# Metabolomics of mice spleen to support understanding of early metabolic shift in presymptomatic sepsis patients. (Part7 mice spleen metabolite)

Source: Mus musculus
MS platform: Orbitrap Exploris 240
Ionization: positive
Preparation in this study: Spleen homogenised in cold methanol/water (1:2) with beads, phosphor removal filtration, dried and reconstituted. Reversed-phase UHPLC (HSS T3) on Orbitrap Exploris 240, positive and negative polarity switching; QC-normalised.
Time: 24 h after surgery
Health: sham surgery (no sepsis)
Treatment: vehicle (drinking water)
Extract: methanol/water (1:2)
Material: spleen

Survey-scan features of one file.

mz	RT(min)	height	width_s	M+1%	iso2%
384.722	5.54	4.7e5	3	-	-
298.137	5.54	4.2e5	3	-	-
360.214	5.54	4.0e5	3	-	-
614.064	5.54	4.0e5	3	-	-
613.813	5.54	3.8e5	3	66	-
818.082	5.54	3.4e5	3	139	-
650.375	5.54	3.3e5	5	73	-
215.139	5.55	2.5e6	25	12	-
251.106	5.55	1.4e6	3	-	-
171.113	5.55	1.2e6	3	-	-
227.139	5.55	1.1e6	3	-	-
255.132	5.55	1.0e6	2	-	-
474.304	5.55	7.9e5	3	-	-
389.251	5.55	6.1e5	3	-	-
509.314	5.55	6.0e5	3	70	-
276.155	5.55	5.0e5	3	-	-
403.230	5.55	4.2e5	3	-	-
209.102	5.55	3.0e5	3	-	-
340.150	5.55	2.7e5	3	-	-
418.266	5.56	2.8e6	3	-	-
134.081	5.56	1.5e6	3	-	-
565.675	5.56	1.5e6	3	80	-
421.256	5.56	9.0e5	3	-	-
246.145	5.56	7.5e5	4	-	-
353.216	5.56	4.8e5	2	-	-
157.097	5.56	4.7e5	3	-	-
848.510	5.56	4.6e5	3	-	-
357.250	5.56	3.9e5	7	-	-
676.387	5.56	3.7e5	3	124	-
268.127	5.56	3.7e5	3	-	-
668.888	5.56	3.6e5	3	85	-
634.335	5.56	3.0e5	3	-	-
188.068	5.57	2.4e6	3	-	-
149.060	5.57	2.0e6	3	10	-
406.680	5.57	1.9e6	3	39	-
550.163	5.57	1.3e6	3	31	-
697.326	5.57	1.3e6	3	-	-
131.049	5.57	1.3e6	3	-	-
349.167	5.57	1.3e6	3	32	-
699.361	5.57	1.2e6	3	-	-
266.011	5.57	1.2e6	4	14	-
566.654	5.57	9.8e5	3	100	-
385.085	5.57	9.2e5	3	-	-
373.208	5.57	7.5e5	3	-	-
604.330	5.57	6.7e5	3	103	-
103.054	5.57	5.7e5	3	-	-
485.308	5.57	4.9e5	3	-	-
317.182	5.57	4.1e5	4	-	-
405.228	5.57	4.0e5	3	-	-
549.155	5.57	3.4e5	3	-	-
350.184	5.58	2.2e6	3	33	-
436.256	5.58	2.1e6	3	-	-
390.214	5.58	1.7e6	3	23	-
373.256	5.58	1.5e6	3	-	-
247.111	5.58	8.2e5	19	14	-
304.186	5.58	2.7e5	3	-	-
545.810	5.60	3.3e6	3	50	-
775.246	5.60	2.9e6	3	53	-
776.048	5.60	2.8e6	3	-	-
969.056	5.60	2.2e6	3	100	-
968.805	5.60	1.5e6	3	181	-
364.209	5.60	1.3e6	3	40	-
271.109	5.60	1.1e6	3	-	-
150.058	5.60	1.0e6	3	-	-
452.740	5.60	8.2e5	3	40	-
646.540	5.60	7.7e5	3	-	-
786.230	5.60	5.0e5	3	-	-
778.249	5.60	4.7e5	4	-	-
304.150	5.60	4.3e5	3	-	-
778.449	5.60	4.3e5	5	-	-
361.208	5.60	4.2e5	3	-	-
780.043	5.60	3.7e5	3	-	-
779.842	5.60	3.6e5	3	-	-
778.650	5.60	3.5e5	4	-	-
393.250	5.60	3.4e5	2	-	-
646.207	5.60	3.2e5	3	-	-
780.243	5.60	3.2e5	3	-	-
185.128	5.60	3.1e5	8	-	-
646.874	5.60	2.9e5	4	-	-
509.306	5.61	2.0e6	3	26	-
393.733	5.61	1.3e6	3	44	-
424.230	5.61	9.0e5	3	54	-
646.373	5.61	5.1e5	4	91	-
542.330	5.61	4.9e5	3	-	-
468.257	5.61	4.1e5	3	-	-
786.429	5.61	3.9e5	3	-	-
417.246	5.61	3.9e5	4	-	-
473.308	5.61	3.0e5	3	-	-
786.631	5.61	2.9e5	4	-	-
260.160	5.62	2.7e6	3	11	-
213.160	5.62	1.2e6	3	-	-
418.230	5.62	8.5e5	3	19	-
310.174	5.62	6.7e5	4	-	-
282.142	5.62	6.6e5	3	-	-
630.010	5.62	3.7e5	3	99	-
382.162	5.62	3.0e5	3	-	-
486.759	5.62	2.9e5	3	81	-
485.359	5.63	1.5e6	3	28	-
801.251	5.63	1.4e6	3	-	-
283.129	5.63	1.3e6	3	-	-
318.166	5.63	1.1e6	3	15	-
801.051	5.63	1.0e6	4	19	-
801.452	5.63	9.8e5	3	-	-
801.653	5.63	6.6e5	3	-	-
800.851	5.63	6.0e5	3	49	-
522.627	5.63	4.8e5	3	-	-
225.121	5.63	4.4e5	3	-	-
321.099	5.63	4.0e5	3	-	-
242.150	5.63	3.5e5	3	-	-
300.155	5.63	3.3e5	2	-	-
496.256	5.64	2.8e6	3	48	-
785.647	5.64	2.0e6	3	-	-
785.446	5.64	1.6e6	3	11	-
785.847	5.64	1.3e6	4	-	-
442.199	5.64	9.9e5	3	41	-
786.048	5.64	8.3e5	3	-	-
384.686	5.64	7.9e5	3	-	-
785.246	5.64	7.5e5	3	39	-
290.171	5.64	7.2e5	3	-	-
316.212	5.64	6.6e5	3	-	-
157.133	5.64	5.2e5	4	-	-
671.135	5.64	5.0e5	3	-	-
670.885	5.64	3.6e5	3	108	-
504.296	5.64	3.1e5	3	-	-
275.100	5.65	2.8e6	3	-	-
320.182	5.65	2.5e6	3	17	-
505.229	5.65	2.2e6	3	-	-
399.266	5.65	2.2e6	3	44	-
136.076	5.65	1.8e6	3	-	-
342.164	5.65	1.3e6	3	-	-
347.177	5.65	5.4e5	3	44	-
236.092	5.65	5.3e5	3	-	-
291.074	5.65	4.8e5	3	-	-
284.160	5.65	4.3e5	3	-	-
475.288	5.65	3.6e5	3	-	-
688.895	5.65	3.0e5	3	-	-
340.198	5.65	2.8e5	3	-	-
302.196	5.66	1.6e6	3	-	-
331.234	5.66	1.5e6	3	-	-
542.837	5.66	1.2e6	3	60	-
547.309	5.66	4.7e5	3	-	-
519.535	5.66	4.0e5	3	-	-
384.722	5.66	4.0e5	3	-	-
637.821	5.66	3.7e5	3	-	-
519.284	5.66	3.4e5	3	-	-
409.208	5.67	2.7e6	3	20	-
692.043	5.67	2.3e6	3	113	-
286.176	5.67	1.8e6	3	-	-
89.060	5.67	9.5e5	3	-	-
319.140	5.67	9.2e5	3	-	-
324.192	5.67	8.6e5	3	-	-
133.086	5.67	8.3e5	3	-	-
306.179	5.67	7.4e5	3	33	-
217.105	5.67	5.9e5	3	-	-
379.209	5.67	5.8e5	3	-	-
611.351	5.67	5.2e5	3	-	-
274.176	5.67	5.1e5	3	-	-
303.132	5.67	4.2e5	3	-	-
151.096	5.67	3.5e5	12	-	-
359.211	5.67	3.5e5	3	-	-
345.213	5.67	3.3e5	5	-	-
346.197	5.67	2.8e5	3	-	-
177.112	5.67	2.7e5	3	-	-
536.804	5.68	2.9e6	3	56	-
241.116	5.68	2.4e6	3	-	-
359.240	5.68	1.9e6	3	18	-
401.287	5.68	1.2e6	3	-	-
132.102	5.68	9.2e5	7	-	-
173.128	5.68	8.8e5	3	-	-
449.790	5.68	7.7e5	3	40	-
201.123	5.68	7.3e5	3	-	-
358.205	5.68	6.5e5	4	53	-
317.210	5.68	5.5e5	3	-	-
947.047	5.68	5.5e5	3	-	-
948.050	5.68	5.3e5	3	-	-
189.123	5.68	4.6e5	3	-	-
475.312	5.68	4.6e5	3	46	-
382.245	5.68	4.3e5	3	-	-
294.145	5.68	3.4e5	3	-	-
324.155	5.70	3.0e6	3	17	-
758.241	5.70	2.7e6	3	-	-
758.040	5.70	2.5e6	3	9	-
292.133	5.70	2.2e6	3	11	-
758.441	5.70	2.1e6	3	-	-
757.839	5.70	1.4e6	3	39	-
947.549	5.70	1.2e6	3	-	-
947.298	5.70	1.2e6	3	81	-
758.641	5.70	1.1e6	3	-	-
401.240	5.70	1.1e6	3	-	-
346.137	5.70	6.7e5	3	-	-
269.653	5.70	6.0e5	3	-	-
357.213	5.70	5.0e5	3	-	-
496.628	5.70	5.0e5	3	85	-
331.198	5.70	4.4e5	3	-	-
444.294	5.70	4.1e5	3	-	-
423.221	5.70	3.2e5	3	-	-
632.035	5.70	3.1e5	3	-	-
418.907	5.71	6.6e5	3	72	-
627.858	5.71	3.8e5	3	-	-
345.250	5.71	3.7e5	2	-	-
